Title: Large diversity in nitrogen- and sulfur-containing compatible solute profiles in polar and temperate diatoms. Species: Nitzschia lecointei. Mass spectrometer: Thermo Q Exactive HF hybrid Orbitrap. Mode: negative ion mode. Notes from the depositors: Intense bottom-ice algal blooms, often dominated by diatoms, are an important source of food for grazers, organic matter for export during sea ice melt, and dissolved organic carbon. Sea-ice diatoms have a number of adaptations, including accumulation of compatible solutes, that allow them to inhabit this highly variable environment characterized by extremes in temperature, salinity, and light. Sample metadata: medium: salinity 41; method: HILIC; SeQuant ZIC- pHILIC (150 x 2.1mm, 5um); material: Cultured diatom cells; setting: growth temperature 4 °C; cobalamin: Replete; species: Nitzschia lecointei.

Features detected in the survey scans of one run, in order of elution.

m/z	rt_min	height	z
202.073	14.92	2.5e5	-
146.072	14.92	2.3e5	-
184.062	14.92	1.6e5	-
164.046	14.92	1.6e5	-
127.050	14.92	1.3e5	-
161.083	14.92	1.1e5	-
115.003	14.92	1.0e5	-
188.057	14.92	1.0e5	-
114.935	14.93	1.8e5	-
249.970	14.93	1.4e5	-
148.952	14.93	1.4e5	-
60.976	14.93	1.2e5	-
194.905	14.95	3.9e5	-
61.003	14.95	2.4e5	-
60.974	14.95	2.1e5	-
260.874	14.95	1.3e5	-
224.906	14.96	1.6e5	-
138.030	14.96	1.2e5	-
73.028	14.98	1.7e5	-
96.976	14.98	1.6e5	-
129.018	14.98	1.2e5	-
116.934	14.98	1.0e5	-
147.029	14.98	9.9e4	-
60.869	15.00	6.6e5	-
122.967	15.00	1.6e5	-
93.008	15.01	4.2e5	-
110.043	15.01	1.1e5	-
196.063	15.01	1.1e5	-
179.057	15.01	1.1e5	-
174.078	15.01	1.1e5	-
262.908	15.03	1.7e5	-
100.039	15.03	1.4e5	-
87.019	15.05	1.5e5	-
88.003	15.06	1.4e5	-
143.107	15.06	1.4e5	-
214.081	15.08	2.4e5	-
94.029	15.09	1.2e5	-
154.947	15.09	1.2e5	-
60.869	15.11	7.0e5	-
61.027	15.11	3.6e5	-
61.005	15.11	2.8e5	-
187.062	15.13	2.6e5	-
160.051	15.13	2.3e5	-
117.928	15.13	1.8e5	-
133.059	15.13	1.1e5	-
108.019	15.16	4.2e5	-
111.019	15.16	1.7e5	-
228.089	15.16	1.4e5	-
150.030	15.16	1.4e5	-
108.039	15.16	1.2e5	-
151.051	15.16	1.1e5	-
61.017	15.17	2.1e5	-
227.539	15.17	2.0e5	-
152.046	15.17	1.6e5	-
139.050	15.17	1.5e5	-
192.910	15.19	3.1e5	-
89.013	15.19	2.4e5	-
60.967	15.19	1.9e5	-
227.543	15.19	1.8e5	-
96.056	15.19	1.6e5	-
72.008	15.20	1.8e5	-
225.089	15.22	1.6e5	-
122.035	15.23	6.1e5	-
157.051	15.23	5.3e5	-
107.043	15.23	4.8e5	-
159.067	15.23	4.6e5	-
133.051	15.23	4.6e5	-
189.078	15.23	3.2e5	-
172.062	15.23	2.8e5	-
119.024	15.23	2.2e5	-
114.935	15.23	2.1e5	-
190.073	15.23	2.0e5	-
174.067	15.23	2.0e5	-
216.089	15.23	1.7e5	-
191.093	15.23	1.5e5	-
158.047	15.23	1.3e5	-
164.082	15.23	1.2e5	-
130.040	15.25	6.2e5	-
123.055	15.25	4.9e5	-
121.040	15.25	3.5e5	-
149.046	15.25	2.6e5	-
116.024	15.25	2.4e5	-
173.083	15.25	2.3e5	-
173.046	15.25	2.1e5	-
146.035	15.25	2.0e5	-
127.050	15.25	1.6e5	-
210.078	15.25	1.4e5	-
140.046	15.25	1.4e5	-
141.001	15.25	9.8e4	-
256.891	15.27	1.1e5	-
112.985	15.27	1.1e5	-
112.998	15.27	1.0e5	-
60.979	15.28	2.8e5	-
67.029	15.28	1.9e5	-
259.023	15.30	1.3e5	-
91.021	15.30	1.1e5	-
116.933	15.30	9.1e4	-
206.163	15.31	1.1e5	-
96.969	15.31	9.5e4	-
129.091	15.34	1.0e5	-
301.164	15.38	3.9e5	-
97.958	15.38	2.8e5	-
227.543	15.38	2.2e5	-
105.935	15.38	2.0e5	-
232.875	15.38	1.1e5	-
98.963	15.39	3.4e5	-
114.935	15.41	2.0e5	-
133.059	15.41	1.1e5	-
150.066	15.44	6.3e5	-
107.024	15.44	6.2e5	-
81.045	15.44	6.2e5	-
110.035	15.44	6.1e5	-
95.024	15.44	5.8e5	-
124.051	15.44	5.0e5	-
175.062	15.44	4.8e5	-
111.055	15.44	4.5e5	-
108.019	15.44	4.2e5	-
138.066	15.44	3.9e5	-
172.062	15.44	2.8e5	-
146.072	15.44	2.7e5	-
187.062	15.44	2.2e5	-
60.957	15.44	2.0e5	-
61.006	15.44	2.0e5	-
84.008	15.44	1.8e5	-
166.062	15.44	1.8e5	-
87.044	15.44	1.3e5	-
256.891	15.44	1.3e5	-
114.055	15.44	1.2e5	-
158.993	15.44	8.9e4	-
60.869	15.45	6.5e5	-
122.967	15.45	1.4e5	-
143.107	15.45	1.2e5	-
61.008	15.47	1.7e5	-
117.018	15.47	1.6e5	-
89.023	15.47	9.4e4	-
214.082	15.49	1.7e5	-
162.959	15.52	1.7e5	-
237.125	15.52	1.5e5	-
120.056	15.53	6.9e5	-
158.046	15.53	1.4e5	-
80.011	15.53	1.3e5	-
169.051	15.53	1.0e5	-
130.040	15.55	5.5e5	-
135.055	15.55	1.2e5	-
154.947	15.55	1.2e5	-
191.057	15.55	8.5e4	-
60.974	15.56	1.6e5	-
185.083	15.58	1.1e5	-
92.024	15.60	5.8e5	-
133.051	15.60	4.1e5	-
160.051	15.60	1.8e5	-
173.046	15.60	1.7e5	-
140.046	15.60	1.3e5	-
142.040	15.60	1.1e5	-
151.062	15.60	1.0e5	-
122.035	15.61	4.9e5	-
134.071	15.61	1.3e5	-
152.046	15.61	1.1e5	-
133.059	15.61	1.1e5	-
60.869	15.63	4.9e5	-
61.010	15.63	2.0e5	-
115.003	15.63	1.1e5	-
66.009	15.64	4.0e5	-
65.997	15.64	2.7e5	-
72.008	15.64	1.6e5	-
107.037	15.66	1.5e5	-
138.019	15.66	1.3e5	-
191.093	15.66	1.2e5	-
112.998	15.69	9.0e4	-
61.027	15.71	3.5e5	-
216.909	15.71	2.9e5	-
61.005	15.71	2.7e5	-
301.163	15.71	2.0e5	-
105.935	15.72	1.5e5	-
133.013	15.72	1.4e5	-
98.963	15.72	1.1e5	-
117.018	15.74	1.5e5	-
121.028	15.75	3.7e5	-
101.060	15.77	1.4e5	-
166.061	15.77	1.2e5	-
96.976	15.79	1.2e5	-
61.026	15.80	1.4e5	-
61.017	15.82	2.8e5	-
60.967	15.82	1.5e5	-
73.028	15.82	1.4e5	-
96.969	15.83	1.6e5	-
143.107	15.83	1.5e5	-
148.952	15.85	9.9e4	-
141.001	15.87	1.2e5	-
114.935	15.88	1.8e5	-
123.901	15.88	1.4e5	-
249.970	15.88	1.3e5	-
224.906	15.88	1.1e5	-
150.030	15.88	9.4e4	-
60.869	15.90	5.7e5	-
206.163	15.90	9.9e4	-
116.927	15.91	5.4e5	-
123.055	15.91	4.4e5	-
125.035	15.91	2.8e5	-
60.979	15.93	3.1e5	-
